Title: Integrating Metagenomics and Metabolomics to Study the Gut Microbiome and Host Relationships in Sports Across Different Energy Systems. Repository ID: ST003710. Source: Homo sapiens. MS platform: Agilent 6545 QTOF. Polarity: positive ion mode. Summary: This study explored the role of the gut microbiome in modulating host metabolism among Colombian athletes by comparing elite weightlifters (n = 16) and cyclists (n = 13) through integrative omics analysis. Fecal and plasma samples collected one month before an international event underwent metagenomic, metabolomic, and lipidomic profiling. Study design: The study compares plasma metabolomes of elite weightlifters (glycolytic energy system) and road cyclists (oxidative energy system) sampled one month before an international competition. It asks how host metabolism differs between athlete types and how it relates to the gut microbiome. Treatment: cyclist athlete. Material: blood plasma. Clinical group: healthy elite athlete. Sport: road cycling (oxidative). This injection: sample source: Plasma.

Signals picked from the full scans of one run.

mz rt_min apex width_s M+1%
451.789 19.03 3.5e3 38 -
324.802 19.03 1.5e3 10 -
117.946 19.03 1.2e3 15 -
112.956 19.04 2.7e3 29 -
74.945 19.04 2.6e3 6 -
424.831 19.04 2.0e3 44 -
307.799 19.06 1.6e3 11 -
195.875 19.06 1.6e3 13 -
128.951 19.08 7.8e3 59 -
100.932 19.08 2.8e3 66 -
480.716 19.08 2.4e3 50 -
251.810 19.09 2.1e3 16 -
115.964 19.09 1.4e3 16 -
455.788 19.09 1.3e3 24 -
141.959 19.11 1.5e3 11 -
205.859 19.11 1.4e3 12 -
597.644 19.11 1.3e3 44 -
87.944 19.13 2.2e3 54 -
71.940 19.14 7.8e3 100 -
81.947 19.14 2.9e3 23 -
223.870 19.18 1.2e3 10 -
512.821 19.19 1.5e3 7 -
102.013 19.19 1.4e3 10 -
294.792 19.19 1.3e3 13 -
101.949 19.21 1.5e3 29 -
85.955 19.21 1.3e3 22 -
334.836 19.23 2.6e3 17 -
296.807 19.23 1.7e3 43 -
180.887 19.26 2.4e3 14 -
86.945 19.26 1.6e3 13 -
89.950 19.27 2.0e3 64 -
88.969 19.29 1.2e3 10 -
130.966 19.31 4.2e3 59 -
69.934 19.31 3.5e3 54 -
671.643 19.31 1.3e3 38 -
207.876 19.32 1.2e3 40 -
89.959 19.34 1.7e3 76 -
73.969 19.37 2.0e3 77 -
128.964 19.37 1.2e3 8 -
84.946 19.37 1.2e3 34 -
144.867 19.39 2.4e3 45 -
197.890 19.39 1.9e3 30 -
361.794 19.39 1.9e3 53 -
113.975 19.39 1.7e3 57 -
236.876 19.39 1.3e3 30 -
318.810 19.39 1.2e3 8 -
161.870 19.41 5.7e3 48 -
510.720 19.41 1.2e3 37 -
177.864 19.42 4.5e3 50 -
196.883 19.42 3.1e3 46 -
143.859 19.42 2.4e3 28 -
114.948 19.42 1.9e3 8 -
353.267 19.42 1.3e3 16 -
496.711 19.42 1.2e3 16 -
247.864 19.44 1.3e3 19 -
453.730 19.44 1.3e3 25 -
106.954 19.44 1.3e3 24 -
179.880 19.46 6.9e3 45 -
162.877 19.46 4.8e3 57 -
178.872 19.46 3.5e3 56 -
188.877 19.46 2.6e3 23 -
312.802 19.46 2.0e3 54 -
216.873 19.46 1.5e3 12 -
86.937 19.47 4.2e3 24 -
79.942 19.47 3.6e3 39 -
206.917 19.47 3.4e3 48 -
115.943 19.47 3.3e3 51 -
103.940 19.47 2.5e3 63 -
244.867 19.47 2.3e3 20 -
480.765 19.47 1.9e3 41 -
159.874 19.47 1.7e3 14 -
106.962 19.47 1.3e3 57 -
97.968 19.47 1.2e3 18 -
160.882 19.47 1.2e3 25 -
100.949 19.49 4.5e3 44 -
73.962 19.49 4.0e3 66 10
91.955 19.49 3.7e3 53 -
316.796 19.49 2.1e3 46 -
109.944 19.49 1.6e3 33 -
435.719 19.49 1.3e3 41 -
284.808 19.49 1.3e3 35 -
172.862 19.51 8.3e3 45 10
218.867 19.51 7.4e3 23 -
71.948 19.51 4.7e3 66 -
73.954 19.51 4.1e3 59 -
91.948 19.51 2.9e3 27 -
230.890 19.51 1.7e3 30 -
202.872 19.51 1.4e3 33 -
208.883 19.52 4.3e3 35 -
74.953 19.52 2.9e3 50 -
160.861 19.52 1.8e3 11 -
53.939 19.52 1.7e3 6 -
191.874 19.52 1.6e3 25 -
131.974 19.52 1.5e3 24 -
507.724 19.52 1.3e3 23 -
79.007 19.52 1.2e3 33 -
90.966 19.54 5.5e3 6 -
113.984 19.54 1.9e3 51 -
56.942 19.56 5.4e3 39 -
97.933 19.56 2.9e3 13 -
